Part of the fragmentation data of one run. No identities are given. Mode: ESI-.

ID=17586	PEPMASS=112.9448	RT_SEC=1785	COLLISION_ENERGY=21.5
# m/z (Th),Relative [%]
68.994,100

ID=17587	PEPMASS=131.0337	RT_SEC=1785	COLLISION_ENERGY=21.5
# m/z (Th),Relative [%]
85.064,61
87.044,100
111.002,11
113.925,45
131.033,45

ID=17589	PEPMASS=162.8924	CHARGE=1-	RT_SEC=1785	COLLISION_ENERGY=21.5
# m/z (Th),Relative [%]
70.967,2
71.098,6
118.991,3
119.049,8
120.044,2
162.893,100

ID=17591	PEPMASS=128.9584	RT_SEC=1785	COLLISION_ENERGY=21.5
# m/z (Th),Relative [%]
61.987,29
85.028,100
101.023,29

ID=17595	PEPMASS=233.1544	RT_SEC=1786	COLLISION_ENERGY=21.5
# m/z (Th),Relative [%]
83.048,1
100.924,2
112.984,13
120.080,1
137.003,2
138.999,39
157.885,1
158.931,2
159.065,2
159.893,2
176.942,1
188.942,7
189.940,1
200.865,5
200.939,8
201.865,3
201.940,7
215.154,1
233.155,100

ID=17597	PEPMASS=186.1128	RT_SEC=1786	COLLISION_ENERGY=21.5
# m/z (Th),Relative [%]
60.912,2
97.065,2
112.984,3
115.919,2
125.059,2
125.096,66
127.888,2
142.094,2
142.897,10
148.864,3
158.892,13
186.113,100

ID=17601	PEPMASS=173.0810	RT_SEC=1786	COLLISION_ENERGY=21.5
# m/z (Th),Relative [%]
50.044,2
59.012,8
61.987,3
76.957,8
78.953,10
99.924,3
111.080,62
112.984,22
127.111,6
128.879,3
129.054,6
129.091,5
129.878,9
173.081,100

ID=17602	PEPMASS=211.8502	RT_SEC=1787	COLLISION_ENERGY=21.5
# m/z (Th),Relative [%]
179.858,100
180.858,41
211.848,14

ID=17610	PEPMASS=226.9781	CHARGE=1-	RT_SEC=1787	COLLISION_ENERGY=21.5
# m/z (Th),Relative [%]
68.994,9
112.984,100

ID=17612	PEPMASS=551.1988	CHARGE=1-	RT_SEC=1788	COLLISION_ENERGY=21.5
# m/z (Th),Relative [%]
68.994,10
112.984,100

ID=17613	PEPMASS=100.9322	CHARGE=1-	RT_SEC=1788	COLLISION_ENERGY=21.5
# m/z (Th),Relative [%]
99.005,2
100.932,100

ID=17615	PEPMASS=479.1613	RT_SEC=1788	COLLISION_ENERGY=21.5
# m/z (Th),Relative [%]
205.189,4
339.822,4
345.133,3
345.176,100

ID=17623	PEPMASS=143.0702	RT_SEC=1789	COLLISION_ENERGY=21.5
# m/z (Th),Relative [%]
52.739,10
61.987,16
70.274,100
76.317,10
82.740,10
97.265,10
97.271,12
113.925,17
127.476,12

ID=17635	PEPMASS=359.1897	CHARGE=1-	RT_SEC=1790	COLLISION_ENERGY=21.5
# m/z (Th),Relative [%]
51.050,20
61.979,21
108.122,17
112.984,42
233.166,100
295.181,30

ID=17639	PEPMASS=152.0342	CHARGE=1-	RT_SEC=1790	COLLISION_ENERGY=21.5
# m/z (Th),Relative [%]
78.957,3
109.028,3
122.036,4
152.034,100

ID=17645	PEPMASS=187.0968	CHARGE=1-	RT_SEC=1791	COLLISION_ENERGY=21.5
# m/z (Th),Relative [%]
97.064,2
99.924,4
115.919,4
116.927,2
125.059,2
125.096,48
126.099,4
142.897,8
143.070,2
143.107,2
143.898,7
158.892,13
159.881,2
159.893,16
169.050,1
169.086,2
187.097,100

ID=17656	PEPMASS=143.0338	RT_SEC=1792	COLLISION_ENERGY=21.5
# m/z (Th),Relative [%]
61.987,70
113.925,100
116.860,49
143.034,81

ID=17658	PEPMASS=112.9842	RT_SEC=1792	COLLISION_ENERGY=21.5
# m/z (Th),Relative [%]
68.994,100
112.984,10

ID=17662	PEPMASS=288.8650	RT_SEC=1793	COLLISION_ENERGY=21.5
# m/z (Th),Relative [%]
162.887,11
256.875,100
288.866,3

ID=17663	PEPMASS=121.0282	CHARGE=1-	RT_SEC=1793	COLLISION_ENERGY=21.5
# m/z (Th),Relative [%]
50.726,2
52.706,2
67.861,1
69.846,17
69.850,4
80.496,2
94.028,3
97.266,3
102.503,2
121.028,100

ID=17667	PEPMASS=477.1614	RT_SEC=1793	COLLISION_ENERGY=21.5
# m/z (Th),Relative [%]
70.025,9
70.029,45
110.867,4
130.835,5
333.131,5
343.176,100

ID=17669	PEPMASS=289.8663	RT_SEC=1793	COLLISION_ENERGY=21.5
# m/z (Th),Relative [%]
163.889,10
257.876,100
289.866,4

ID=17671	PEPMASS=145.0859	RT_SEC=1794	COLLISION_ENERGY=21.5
# m/z (Th),Relative [%]
80.868,3
83.049,23
97.018,3
99.080,13
99.924,5
100.932,32
101.059,26
101.932,3
115.919,100
116.919,8
116.927,7
145.086,24

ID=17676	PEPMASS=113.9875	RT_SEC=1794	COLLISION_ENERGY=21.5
# m/z (Th),Relative [%]
57.033,3
59.049,7
68.994,100
69.998,87
113.988,17

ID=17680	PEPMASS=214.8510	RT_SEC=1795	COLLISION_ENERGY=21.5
# m/z (Th),Relative [%]
182.859,100
214.849,18

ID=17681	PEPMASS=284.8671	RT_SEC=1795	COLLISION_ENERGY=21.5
# m/z (Th),Relative [%]
112.984,11
158.889,11
252.877,100

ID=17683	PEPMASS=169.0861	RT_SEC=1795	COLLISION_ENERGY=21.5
# m/z (Th),Relative [%]
69.033,4
71.049,9
97.064,5
125.060,8
125.096,100
132.866,3
134.865,3
134.894,3
169.086,41

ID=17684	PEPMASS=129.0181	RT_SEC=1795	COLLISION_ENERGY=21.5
# m/z (Th),Relative [%]
85.028,100
129.018,83

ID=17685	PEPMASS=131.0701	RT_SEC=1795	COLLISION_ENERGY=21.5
# m/z (Th),Relative [%]
71.899,10
72.893,12
85.065,21
87.044,100
99.924,20
113.925,39
131.070,66

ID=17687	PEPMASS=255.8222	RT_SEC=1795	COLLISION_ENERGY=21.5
# m/z (Th),Relative [%]
112.984,29
161.888,35
211.938,5
212.912,3
219.845,100
243.929,4
255.822,15

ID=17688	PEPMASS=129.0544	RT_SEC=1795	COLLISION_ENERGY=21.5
# m/z (Th),Relative [%]
61.987,18
85.028,100
101.023,29
119.952,19
129.055,35

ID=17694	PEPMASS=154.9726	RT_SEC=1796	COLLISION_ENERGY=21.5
# m/z (Th),Relative [%]
58.990,11
60.986,25
68.994,19
112.984,100

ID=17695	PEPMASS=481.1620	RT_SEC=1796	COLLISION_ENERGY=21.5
# m/z (Th),Relative [%]
59.012,6
347.177,100
409.311,5

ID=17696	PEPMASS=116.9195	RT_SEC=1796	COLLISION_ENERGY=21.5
# m/z (Th),Relative [%]
70.940,7
70.943,10
73.028,41
99.924,100
100.924,9

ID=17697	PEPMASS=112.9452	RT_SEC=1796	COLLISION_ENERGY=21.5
# m/z (Th),Relative [%]
68.994,100

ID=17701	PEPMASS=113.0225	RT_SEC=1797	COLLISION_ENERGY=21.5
# m/z (Th),Relative [%]
68.994,100

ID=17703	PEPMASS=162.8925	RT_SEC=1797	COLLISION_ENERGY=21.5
# m/z (Th),Relative [%]
91.020,3
118.992,4
119.049,6
131.009,2
150.925,2
162.893,100

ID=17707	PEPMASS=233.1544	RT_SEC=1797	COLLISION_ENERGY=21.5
# m/z (Th),Relative [%]
83.049,2
112.984,10
120.080,1
137.003,2
138.999,30
157.885,2
158.893,1
158.931,1
159.065,2
159.893,2
176.941,2
187.935,1
188.942,7
193.818,1
200.865,3
200.939,7
201.864,2
201.940,5
215.156,2
221.209,1
233.152,100

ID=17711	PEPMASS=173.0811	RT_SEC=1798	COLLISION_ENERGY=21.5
# m/z (Th),Relative [%]
59.012,9
76.957,8
78.953,11
99.924,3
111.080,58
112.984,18
116.927,3
127.112,7
129.054,6
129.091,6
129.878,8
173.081,100

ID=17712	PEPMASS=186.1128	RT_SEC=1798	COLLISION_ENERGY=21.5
# m/z (Th),Relative [%]
112.984,4
125.096,57
139.888,2
141.904,2
142.897,10
143.070,2
158.892,14
186.113,100

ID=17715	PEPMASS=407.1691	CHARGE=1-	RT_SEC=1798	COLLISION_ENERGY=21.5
# m/z (Th),Relative [%]
68.994,8
98.891,4
112.984,100
185.868,4
235.101,4
240.004,4

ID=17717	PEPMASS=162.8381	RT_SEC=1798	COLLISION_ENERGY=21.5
# m/z (Th),Relative [%]
118.991,5
119.013,3
119.049,12
128.900,3
162.838,100

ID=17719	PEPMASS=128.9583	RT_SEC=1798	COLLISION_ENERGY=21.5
# m/z (Th),Relative [%]
61.987,33
71.093,51
71.097,80
85.028,100
86.958,25
101.023,52

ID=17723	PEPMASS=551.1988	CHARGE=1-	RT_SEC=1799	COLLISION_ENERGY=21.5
# m/z (Th),Relative [%]
68.994,11
112.984,100

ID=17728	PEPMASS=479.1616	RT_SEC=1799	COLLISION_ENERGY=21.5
# m/z (Th),Relative [%]
345.176,100
465.033,3

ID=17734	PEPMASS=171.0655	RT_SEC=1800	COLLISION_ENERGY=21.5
# m/z (Th),Relative [%]
68.994,11
74.960,39
76.956,61
98.954,4
111.080,4
112.984,100
117.007,6
127.075,60
127.112,10
136.862,6
162.179,4
171.065,26

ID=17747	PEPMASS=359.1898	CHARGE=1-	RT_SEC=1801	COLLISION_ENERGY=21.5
# m/z (Th),Relative [%]
52.957,9
53.010,9
54.965,10
69.981,100
69.986,14
112.984,27
233.166,56
295.182,18
359.186,10

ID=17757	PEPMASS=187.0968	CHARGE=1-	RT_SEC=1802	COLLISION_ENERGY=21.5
# m/z (Th),Relative [%]
59.012,2
99.924,4
112.984,2
115.920,3
125.096,50
126.099,3
142.897,7
143.898,10
158.892,12
159.893,18
169.086,3
187.097,100

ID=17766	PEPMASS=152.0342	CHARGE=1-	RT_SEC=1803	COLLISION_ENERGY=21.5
# m/z (Th),Relative [%]
108.044,6
109.029,3
122.036,4
152.034,100

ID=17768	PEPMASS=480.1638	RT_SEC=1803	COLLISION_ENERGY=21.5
# m/z (Th),Relative [%]
54.935,5
107.956,5
337.278,6
346.178,100

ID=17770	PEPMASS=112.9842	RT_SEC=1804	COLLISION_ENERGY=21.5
# m/z (Th),Relative [%]
68.994,100
112.984,10

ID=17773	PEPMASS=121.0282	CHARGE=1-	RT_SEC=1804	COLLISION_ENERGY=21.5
# m/z (Th),Relative [%]
56.132,2
57.271,2
58.404,2
59.666,2
60.277,2
64.878,2
65.658,2
67.608,2
70.439,15
70.802,2
76.453,2
86.899,2
94.028,3
97.266,2
98.229,2
121.028,100

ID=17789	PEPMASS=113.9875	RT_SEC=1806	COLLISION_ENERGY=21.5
# m/z (Th),Relative [%]
59.049,5
68.994,100
69.998,85
113.988,15

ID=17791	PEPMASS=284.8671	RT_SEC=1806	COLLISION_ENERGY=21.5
# m/z (Th),Relative [%]
112.984,7
158.890,11
252.877,100
284.867,4

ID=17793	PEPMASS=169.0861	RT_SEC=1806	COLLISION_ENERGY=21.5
# m/z (Th),Relative [%]
71.049,7
83.049,3
97.064,6
107.049,3
123.081,3
125.059,11
125.096,100
134.864,9
134.894,4
169.086,36

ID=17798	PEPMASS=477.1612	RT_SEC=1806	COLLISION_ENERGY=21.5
# m/z (Th),Relative [%]
139.924,5
235.082,7
343.176,100
436.534,5

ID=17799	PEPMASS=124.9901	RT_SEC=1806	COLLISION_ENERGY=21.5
# m/z (Th),Relative [%]
74.050,8
81.033,9
96.959,100
97.028,8
106.096,8
124.990,87

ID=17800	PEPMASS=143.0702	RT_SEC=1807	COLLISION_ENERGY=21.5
# m/z (Th),Relative [%]
61.987,100
98.937,73
128.945,57
143.070,62

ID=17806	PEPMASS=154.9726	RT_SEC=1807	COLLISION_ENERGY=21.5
# m/z (Th),Relative [%]
58.990,11
60.986,28
68.994,19
112.984,100

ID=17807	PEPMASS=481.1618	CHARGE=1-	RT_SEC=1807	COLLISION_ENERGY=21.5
# m/z (Th),Relative [%]
59.012,5
347.177,100

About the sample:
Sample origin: Solanum lycopersicum
MS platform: Thermo Q Exactive Plus Orbitrap
Method: C30 reversed phase, negative mode
Extract: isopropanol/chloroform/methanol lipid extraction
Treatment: hypoxia (48 h waterlogging)
Material: roots
Strain: Moneymaker
Sample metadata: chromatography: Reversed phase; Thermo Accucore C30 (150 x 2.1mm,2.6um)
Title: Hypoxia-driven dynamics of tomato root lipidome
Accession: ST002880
